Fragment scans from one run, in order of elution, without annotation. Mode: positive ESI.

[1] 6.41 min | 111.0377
strong [>30%]:
79.0226 / 88.0235 / 91.0253 / 97.0284 / 98.0062 / 99.1061 / 100.0075 / 109.0199 / 111.0416
medium [10-30%]:
75.0103 / 88.0756 / 99.8536 / 105.9102

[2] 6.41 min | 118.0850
strong [>30%]:
117.0544 / 118.0870

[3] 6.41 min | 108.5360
strong [>30%]:
77.4996 / 80.0544 / 87.0006 / 98.5120 / 99.5102
medium [10-30%]:
88.2436 / 88.3333 / 88.5707

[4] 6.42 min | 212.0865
strong [>30%]:
95.0828 / 121.0978 / 130.0857 / 175.0473 / 176.0323 / 194.0588
medium [10-30%]:
97.9930 / 195.1209 / 196.1246

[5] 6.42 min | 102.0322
strong [>30%]:
79.0173 / 88.0208 / 97.0302
medium [10-30%]:
88.9884

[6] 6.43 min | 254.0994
strong [>30%]:
172.0970 / 194.0817 / 230.1344 / 239.1568 / 254.0991
medium [10-30%]:
86.0575 / 95.0828 / 115.9579 / 130.0857 / 133.0842 / 137.1279 / 144.0312 / 197.0891 / 211.9931 / 237.2208
weak [<10%]:
139.1091

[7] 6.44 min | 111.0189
strong [>30%]:
83.0596 / 97.0292
medium [10-30%]:
100.9791

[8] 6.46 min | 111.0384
strong [>30%]:
88.0029 / 88.0234 / 97.1114 / 99.0091 / 100.0126 / 101.0171
medium [10-30%]:
86.9987 / 99.9708

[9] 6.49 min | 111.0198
strong [>30%]:
82.0175 / 97.0253 / 99.0151 / 100.0344
medium [10-30%]:
88.0178 / 88.0383

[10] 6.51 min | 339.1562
strong [>30%]:
339.1556
medium [10-30%]:
130.0856 / 142.9358 / 244.9432 / 258.0825 / 264.2701
weak [<10%]:
195.9631 / 222.7486 / 239.0797 / 261.1382 / 292.2118 / 301.1422 / 321.2473 / 337.2694

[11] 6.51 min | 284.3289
strong [>30%]:
284.3301
medium [10-30%]:
97.1036 / 121.0977 / 170.0778
weak [<10%]:
123.1209 / 133.0430 / 232.0804 / 269.2540

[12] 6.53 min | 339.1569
strong [>30%]:
142.9371 / 339.1567
medium [10-30%]:
139.1466 / 165.1289 / 173.0933 / 254.1124 / 291.1866 / 301.1351 / 317.1312 / 324.0148 / 335.0462
weak [<10%]:
75.0155 / 279.1490 / 337.2732

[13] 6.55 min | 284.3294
strong [>30%]:
284.3295
medium [10-30%]:
153.1537
weak [<10%]:
81.0679 / 103.0795 / 109.1029 / 127.1167 / 129.0832 / 133.0981 / 143.1117 / 153.1266 / 163.1551 / 164.1469 / 170.0805 / 185.0790 / 195.1764 / 239.1444 / 245.0771 / 265.2536

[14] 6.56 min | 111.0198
strong [>30%]:
88.0029 / 88.0225 / 96.0058 / 97.0089 / 97.0292 / 99.0156 / 109.0178
medium [10-30%]:
82.9962

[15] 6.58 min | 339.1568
strong [>30%]:
142.9381 / 175.1183 / 339.1588
medium [10-30%]:
86.0575 / 156.1326 / 156.9833 / 165.0906 / 264.2606 / 272.0078 / 295.9791 / 306.2795 / 323.3961 / 324.2889 / 337.1017
weak [<10%]:
107.0487 / 133.0201

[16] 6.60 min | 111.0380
strong [>30%]:
88.0238
medium [10-30%]:
79.0155 / 88.0010 / 89.0016 / 97.0057 / 97.0268 / 100.0086 / 109.0195
weak [<10%]:
87.0006 / 98.9597 / 100.9611 / 111.0384

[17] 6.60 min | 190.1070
strong [>30%]:
130.0864 / 132.0543 / 133.0981 / 150.9329 / 150.9549 / 154.9698 / 172.9782 / 173.1038 / 181.9230 / 186.9580

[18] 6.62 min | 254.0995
strong [>30%]:
88.0458 / 147.9874 / 172.0943 / 173.0937 / 194.0865 / 227.1644 / 227.9381 / 236.9392 / 237.1320 / 239.1475 / 247.9580 / 251.1896

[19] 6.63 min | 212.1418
strong [>30%]:
130.0841 / 130.1084 / 200.1259 / 212.1392
medium [10-30%]:
120.0761 / 131.0921 / 141.9867 / 145.0493 / 169.9845 / 170.0908 / 179.1185 / 187.1646 / 190.9888 / 195.1042 / 196.1274 / 197.0891 / 203.0982
weak [<10%]:
83.8988 / 128.9432 / 132.9491 / 142.8265

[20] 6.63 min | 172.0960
strong [>30%]:
89.9399 / 113.9365 / 117.0630 / 125.1008 / 148.0115 / 148.9741 / 148.9951 / 155.1010
medium [10-30%]:
130.9624

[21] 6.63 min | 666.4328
strong [>30%]:
184.0733 / 287.1571 / 351.2892 / 499.3550 / 666.4246
medium [10-30%]:
185.0791 / 195.1514 / 198.1370 / 220.8539 / 236.9453 / 259.0737 / 279.2188 / 339.1597 / 371.1916 / 411.7859 / 426.6582 / 446.2303 / 488.1484 / 509.3105 / 579.0681 / 617.2985 / 623.7361

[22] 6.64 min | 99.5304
strong [>30%]:
80.9391 / 87.0006 / 88.0197 / 97.0273

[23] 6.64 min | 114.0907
strong [>30%]:
114.0901
medium [10-30%]:
94.0448

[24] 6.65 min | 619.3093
strong [>30%]:
499.3710 / 619.3088
medium [10-30%]:
157.0855 / 165.1009 / 175.1421 / 182.9031 / 229.1554 / 265.1728 / 311.9522 / 315.1873 / 335.2321 / 337.1238 / 364.2728 / 376.8858 / 389.2739 / 398.9109 / 457.1859 / 477.9207 / 539.3604 / 541.9952 / 543.1760 / 609.5147

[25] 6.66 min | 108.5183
strong [>30%]:
87.0025 / 88.0224 / 89.0053 / 90.9476 / 97.0253 / 98.0098

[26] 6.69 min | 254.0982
strong [>30%]:
87.0470 / 88.0440 / 151.0966 / 172.0977 / 173.1326 / 193.1986 / 254.0977
medium [10-30%]:
111.1138 / 125.0942 / 175.0000 / 181.0928 / 194.0838 / 225.2212 / 231.9323 / 237.1260
weak [<10%]:
88.1037 / 186.1056

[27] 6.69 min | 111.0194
strong [>30%]:
84.0445 / 97.0273 / 99.0132

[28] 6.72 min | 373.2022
strong [>30%]:
162.0247 / 189.1062 / 207.8371 / 230.1708 / 249.1084 / 255.0865 / 260.1341 / 261.2122 / 268.2539 / 304.9974 / 323.7325 / 327.9274 / 336.2230 / 348.9536 / 361.1307 / 366.2563 / 369.2069 / 373.1978

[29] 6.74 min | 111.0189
strong [>30%]:
79.0191 / 87.0007 / 88.0254 / 89.0017 / 96.0059 / 97.0313 / 97.0489 / 99.0005 / 106.0126 / 109.0221
medium [10-30%]:
100.9553

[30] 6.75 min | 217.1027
strong [>30%]:
80.9481 / 87.0452 / 109.1030 / 123.1189 / 124.0825 / 137.1258 / 155.9887 / 158.0763 / 194.9823 / 217.1060
medium [10-30%]:
113.9609 / 158.9598 / 163.1426

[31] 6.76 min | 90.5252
strong [>30%]:
90.5253

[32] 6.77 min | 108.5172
strong [>30%]:
89.9437 / 98.0108 / 102.9645

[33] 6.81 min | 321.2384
strong [>30%]:
321.2360
medium [10-30%]:
115.0734 / 139.1138 / 151.1015 / 185.8859 / 219.0349 / 230.8678 / 255.2102 / 259.9095 / 301.1315 / 303.1010 / 305.2402
weak [<10%]:
314.9190

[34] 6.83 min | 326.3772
strong [>30%]:
326.3732
medium [10-30%]:
175.1290 / 183.1183 / 212.8886 / 253.1787 / 265.8596 / 285.2773 / 286.2755 / 286.3293 / 286.7768 / 303.2875 / 309.1987 / 324.2442
weak [<10%]:
121.0082 / 204.2474 / 219.9392 / 281.1224 / 281.3457 / 306.3564

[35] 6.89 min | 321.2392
strong [>30%]:
113.1346 / 160.0015 / 201.1706 / 321.2355
medium [10-30%]:
82.9419 / 85.0993 / 89.0597 / 133.0869 / 151.0501 / 152.0952 / 171.1165 / 172.0956 / 202.8886 / 247.8954 / 259.2369 / 263.0662 / 264.9073 / 269.2248 / 284.2706 / 301.8770 / 305.2468 / 306.2516

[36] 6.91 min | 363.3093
strong [>30%]:
89.0577 / 97.1025 / 133.0866 / 150.0646 / 151.0965 / 195.1199 / 217.1793 / 276.8685 / 281.2409 / 348.3258 / 363.3055
medium [10-30%]:
116.9619 / 141.1611 / 163.0002 / 176.0771 / 195.9798 / 196.1246 / 245.2233 / 280.9387 / 302.1153 / 308.2971 / 319.2694

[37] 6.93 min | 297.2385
strong [>30%]:
93.0660 / 109.1008 / 164.1468 / 167.0426 / 175.1498 / 205.1971 / 235.2347 / 255.8996 / 257.1604 / 263.2317 / 270.1780 / 274.0409 / 280.9420 / 297.2362
medium [10-30%]:
97.0997 / 165.1365 / 185.1844 / 249.1740 / 267.0762 / 269.1497 / 280.0597 / 281.2953

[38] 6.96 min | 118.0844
strong [>30%]:
118.0858
medium [10-30%]:
118.0415

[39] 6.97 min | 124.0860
strong [>30%]:
124.0853
medium [10-30%]:
88.0204 / 91.0262 / 98.0265 / 109.0406
weak [<10%]:
105.9511 / 105.9900

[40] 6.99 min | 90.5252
strong [>30%]:
79.0155 / 88.0221

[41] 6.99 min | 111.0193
strong [>30%]:
79.0173 / 88.0225 / 97.0096 / 97.0291 / 97.9891 / 98.0068 / 100.0145 / 100.0324 / 106.0145 / 107.0198 / 109.0178

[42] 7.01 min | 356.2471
strong [>30%]:
90.9779 / 93.0698 / 106.0575 / 109.1029 / 139.0434 / 162.9063 / 225.2598 / 239.1259 / 243.2133 / 253.1594 / 255.1021 / 272.1290 / 289.2765 / 310.3389 / 311.0362 / 330.8711 / 336.0658 / 338.3547 / 340.2772 / 340.3606 / 349.3208 / 354.1558

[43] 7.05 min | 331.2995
strong [>30%]:
80.9749 / 219.1792 / 233.2239 / 237.2290 / 244.1290 / 256.2371 / 261.0294 / 272.1129 / 313.1542 / 329.1902 / 331.3022
medium [10-30%]:
79.9620 / 262.9310 / 273.1271 / 288.1182 / 314.2668
weak [<10%]:
162.8405

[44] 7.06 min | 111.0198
strong [>30%]:
79.0179 / 88.0011 / 88.0235 / 91.8733 / 92.9492 / 98.0050 / 100.0087 / 101.0111 / 106.0126 / 107.0817 / 108.0549 / 109.0200
medium [10-30%]:
87.0025 / 99.0132 / 100.0346

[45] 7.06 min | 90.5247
strong [>30%]:
79.0174
medium [10-30%]:
88.0198

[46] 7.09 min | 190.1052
strong [>30%]:
118.9461 / 130.0871 / 130.9966 / 131.0831 / 172.9732 / 173.1484 / 190.1059

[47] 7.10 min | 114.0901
strong [>30%]:
114.0902
medium [10-30%]:
112.0147

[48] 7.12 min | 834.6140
strong [>30%]:
89.0559 / 90.9798 / 133.0866 / 148.0357 / 185.1007 / 221.1405 / 268.2829 / 341.9000 / 375.1162 / 388.3251 / 402.1372 / 493.2875 / 503.2908 / 520.1346 / 619.4439 / 621.3156 / 689.9067 / 694.0065 / 723.1091 / 728.7437 / 759.2100 / 834.6109

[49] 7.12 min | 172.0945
strong [>30%]:
116.9662 / 130.9623 / 134.0355 / 148.9781 / 153.1242 / 172.0939

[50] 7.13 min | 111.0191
strong [>30%]:
79.0190 / 86.9986 / 88.0205 / 93.9560 / 94.9452 / 97.0293 / 100.0125 / 100.0256 / 109.0177 / 109.0356 / 111.0179
medium [10-30%]:
106.0022

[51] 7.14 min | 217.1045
strong [>30%]:
144.1098 / 158.0735 / 170.9863 / 174.1094 / 183.1126 / 217.1075
medium [10-30%]:
128.9521 / 200.1651
weak [<10%]:
143.0688

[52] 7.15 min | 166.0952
strong [>30%]:
80.9462 / 107.0609 / 124.0844 / 125.0868 / 148.9775 / 166.0951

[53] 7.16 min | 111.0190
strong [>30%]:
79.0208 / 97.0253 / 100.0106 / 111.0174

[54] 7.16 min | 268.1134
strong [>30%]:
106.0330 / 129.0900 / 163.0941 / 172.1009 / 181.9739 / 186.1082 / 187.1157 / 202.1305 / 229.0891 / 236.1320 / 268.1152
medium [10-30%]:
137.9509 / 251.8391
weak [<10%]:
208.8383

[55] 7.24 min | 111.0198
strong [>30%]:
91.0044 / 97.0155 / 97.0292 / 98.0147 / 106.0125 / 109.0198 / 111.0174
medium [10-30%]:
89.0203

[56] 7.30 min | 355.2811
strong [>30%]:
355.2802
medium [10-30%]:
313.2931 / 325.8532 / 331.2981
weak [<10%]:
124.1023 / 128.1003 / 133.8768 / 137.9183 / 143.0856 / 167.1815 / 175.1368 / 177.1869 / 213.1444 / 221.2323 / 251.1109 / 296.1331 / 332.3156 / 333.3027 / 338.3622 / 351.7813 / 353.2294 / 353.2967

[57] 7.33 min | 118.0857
strong [>30%]:
118.0865
medium [10-30%]:
91.0519

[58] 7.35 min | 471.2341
strong [>30%]:
107.0837 / 121.0913 / 133.0959 / 140.0709 / 175.1474 / 179.1399 / 184.1743 / 207.0640 / 240.1202 / 313.2036 / 321.2407 / 333.7997 / 340.1932 / 340.2849 / 427.8790 / 469.2901 / 469.3728 / 469.4525 / 471.2325
medium [10-30%]:
191.1758 / 293.8968 / 450.1447

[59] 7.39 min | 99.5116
strong [>30%]:
88.0233 / 90.0001

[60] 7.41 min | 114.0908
strong [>30%]:
114.0897 / 114.1127
medium [10-30%]:
113.0352 / 114.0626

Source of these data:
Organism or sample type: Homo sapiens
MS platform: maXis
Treatment: personal products before study
Time: week 0
Material: skin swab, Foot
Clinical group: healthy
Method: C18 positive ESI, maXis Q-TOF
Dataset: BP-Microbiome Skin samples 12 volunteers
